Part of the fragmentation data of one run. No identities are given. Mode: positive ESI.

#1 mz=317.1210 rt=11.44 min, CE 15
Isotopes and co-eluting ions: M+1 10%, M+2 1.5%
over 60%:
317.1186
25 to 60%:
243.1522 297.6772
5 to 25%:
132.0989 230.1955 246.1472 252.1119 304.0649 312.9036 315.1740

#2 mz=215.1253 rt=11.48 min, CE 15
over 60%:
117.8884 133.0787 136.0925 147.0938 158.9741 199.0997 212.8815
25 to 60%:
102.0460 117.0590 123.0275 136.0766 141.0309 152.0762 161.0930 163.1024 164.1243 171.9030 192.0944 194.2028 194.8522 198.2226 201.0960

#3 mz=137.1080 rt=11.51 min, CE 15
over 60%:
118.3851 121.0755 137.1053

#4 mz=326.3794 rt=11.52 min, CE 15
over 60%:
215.1517 326.3779
25 to 60%:
122.9221 186.2216 191.0271 235.1362 239.1733 264.1746 268.2894

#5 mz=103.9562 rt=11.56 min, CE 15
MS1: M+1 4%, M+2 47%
over 60%:
101.7426

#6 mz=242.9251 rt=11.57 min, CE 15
over 60%:
159.0927 176.1074 229.1275
25 to 60%:
117.0573 158.1724 167.0575 172.1104 188.1048 188.1668 188.9308 218.1623 230.0925 230.2193

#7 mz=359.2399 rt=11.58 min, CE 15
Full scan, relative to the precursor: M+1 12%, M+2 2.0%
over 60%:
359.2423
5 to 25%:
225.0257 240.2737 257.1668 276.1249 295.3516 312.0059 313.2029 335.7219

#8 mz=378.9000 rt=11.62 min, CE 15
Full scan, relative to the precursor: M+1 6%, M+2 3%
over 60%:
318.7390
25 to 60%:
224.9485 229.1242 273.1442 291.0330
5 to 25%:
182.0943 248.8780 252.7470 307.1728

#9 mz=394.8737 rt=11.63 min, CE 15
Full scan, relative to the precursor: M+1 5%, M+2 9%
over 60%:
341.1094 357.1447
5 to 25%:
145.9039 254.8257 259.0910 263.0622 263.8030 329.3293 330.3806 350.2414 355.1575 363.3374 365.7102 373.9644 377.0863

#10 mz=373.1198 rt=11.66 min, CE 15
over 60%:
364.3344
25 to 60%:
156.0776 284.2612 302.1893 319.7207 328.2254
5 to 25%:
178.9758 232.0002

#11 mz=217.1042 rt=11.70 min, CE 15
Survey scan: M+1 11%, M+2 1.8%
over 60%:
176.1090
25 to 60%:
131.0561 145.0610 149.1100 157.0912 165.0636 170.0978 174.9163 177.0525 186.1025 203.0759

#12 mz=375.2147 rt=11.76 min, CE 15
over 60%:
202.0815 235.8725 271.1613 289.8519 323.0173 348.1040 351.7798 375.2171
25 to 60%:
107.0775 122.9062 177.8793 200.0434 255.2329 256.7942 257.0758 267.7561 267.8890 273.1142 295.7053 334.0887 361.3164 369.1998

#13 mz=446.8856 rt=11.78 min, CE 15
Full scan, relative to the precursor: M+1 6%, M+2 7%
over 60%:
107.9688 145.0902 151.1102 176.8582 337.1052 338.2216
25 to 60%:
144.1519 150.9277 158.9646 174.9361 270.1043 318.7782

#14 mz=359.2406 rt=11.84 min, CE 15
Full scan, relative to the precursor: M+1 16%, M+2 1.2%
over 60%:
359.2362
25 to 60%:
359.2460
5 to 25%:
122.9246 243.1598 278.8812 299.1461
up to 5%:
226.1282 244.8412 284.1254 346.1874

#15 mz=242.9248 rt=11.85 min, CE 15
over 60%:
156.1943 171.1055
25 to 60%:
157.0452 162.0805 164.1051 171.0936 184.1071 185.1080 199.1320 202.1350 206.1418 212.1234

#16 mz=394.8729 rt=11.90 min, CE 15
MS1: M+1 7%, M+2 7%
over 60%:
287.7651 360.1292 389.1772
25 to 60%:
298.2054 309.3434 352.1073 357.6635 358.1018 361.6508 382.2014 382.7792

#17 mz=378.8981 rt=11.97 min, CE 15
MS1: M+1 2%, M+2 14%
over 60%:
195.0078 231.0950 321.1738 374.0517
25 to 60%:
186.9162 372.3017

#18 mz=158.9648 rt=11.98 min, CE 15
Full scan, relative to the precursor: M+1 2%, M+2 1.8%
over 60%:
135.0915
25 to 60%:
115.0563 123.0919 143.0583 145.0757 147.0802 147.0898 157.0895

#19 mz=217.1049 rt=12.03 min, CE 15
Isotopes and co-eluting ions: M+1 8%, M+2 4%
over 60%:
115.0536 134.0959 146.0838 147.0774 162.1257
25 to 60%:
128.0626 151.0528 152.0191 159.0774 160.0940 162.0972 163.0956 175.1246 200.1072 202.1001

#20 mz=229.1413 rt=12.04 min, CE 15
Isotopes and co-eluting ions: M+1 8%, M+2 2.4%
over 60%:
120.0801 147.0763 148.0868 169.0750 176.1621
25 to 60%:
106.0677 107.0613 124.0913 126.0912 145.0889 154.0772 161.1098 162.0714 171.0978 174.1006 174.1254 175.1217 179.9633 191.1300 194.1483 203.1273 229.1403

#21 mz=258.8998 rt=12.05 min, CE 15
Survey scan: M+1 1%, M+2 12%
over 60%:
106.0673 115.0521 131.0886 133.0656 149.1169 171.0645 179.1091 204.1747 226.0846 255.9859
25 to 60%:
134.0959 142.0638 145.0863 160.0865 161.1032 163.0982 201.1148 239.0923

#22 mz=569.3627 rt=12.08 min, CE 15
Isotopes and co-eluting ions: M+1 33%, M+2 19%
over 60%:
569.3608
5 to 25%:
158.8902 175.0806 196.8864 213.8427 233.0956 254.9706 285.7932 302.2011 314.2018 319.7817 349.0732 380.4487 411.7429 427.7285 469.9906 478.8930 500.0558 539.7639 541.1924 553.5762 567.0100

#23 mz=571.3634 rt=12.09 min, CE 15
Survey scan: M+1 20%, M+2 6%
over 60%:
270.0327 370.2043 428.3696 441.3950 441.8370 513.7543 533.4487
25 to 60%:
104.9950 106.9504 122.9236 158.9633 230.8179 315.1725 359.9300 366.7921 376.6816 376.7964 426.6876 427.3085 489.2020 507.1234 541.1145

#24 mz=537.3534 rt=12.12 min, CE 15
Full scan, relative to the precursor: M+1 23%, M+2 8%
over 60%:
249.9836
25 to 60%:
154.1322 244.9607 266.0250
5 to 25%:
109.1020 194.1742 281.0551 299.2647 320.8917 341.0182 403.1026 426.2851

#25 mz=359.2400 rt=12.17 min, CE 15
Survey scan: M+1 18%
over 60%:
359.2390
5 to 25%:
158.9646 163.1124 175.9925 224.0343 240.1207 274.1327 287.0370 294.8477 296.2504 301.0032 304.1415 315.1374 327.8933

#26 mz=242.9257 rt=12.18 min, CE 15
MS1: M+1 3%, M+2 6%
over 60%:
124.0890 147.0594 174.1280 186.1263
25 to 60%:
116.0523 124.1002 129.9388 131.0598 144.0826 150.0775 165.0542 171.0891 182.8934 188.1194 190.0707 190.1361 192.1151 202.0443 205.1395 234.2807

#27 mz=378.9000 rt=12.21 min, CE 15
over 60%:
169.0856 171.9632 327.2330 346.8571 359.4368
25 to 60%:
103.1129 106.9723 123.0106 131.9434 133.8809 139.8552 217.9191 236.1405 244.8034 254.2876 254.9427 261.8918 287.2033 325.9668 342.1719 355.4289 363.9799

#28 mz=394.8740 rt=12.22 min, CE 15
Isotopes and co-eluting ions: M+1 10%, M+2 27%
over 60%:
200.8685 235.1043 280.7424 320.7791 348.0101 358.3116 359.3975 371.0851 374.9018
25 to 60%:
122.9248 213.0093 338.2777 343.1480 343.8396 358.0501

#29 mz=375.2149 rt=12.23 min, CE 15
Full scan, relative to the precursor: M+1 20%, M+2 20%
over 60%:
240.1224 242.9773 251.9113 307.0317 358.0253
25 to 60%:
106.9501 370.2481

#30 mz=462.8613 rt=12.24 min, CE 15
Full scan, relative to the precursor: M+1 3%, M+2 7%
over 60%:
122.9248 122.9292 168.1807 190.9095 271.1649 275.1016 306.9049 403.2112
25 to 60%:
135.0011 149.1239 215.9939 271.1554 372.3278 421.8501 453.7074

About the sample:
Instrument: Waters SYNAPT G2-S
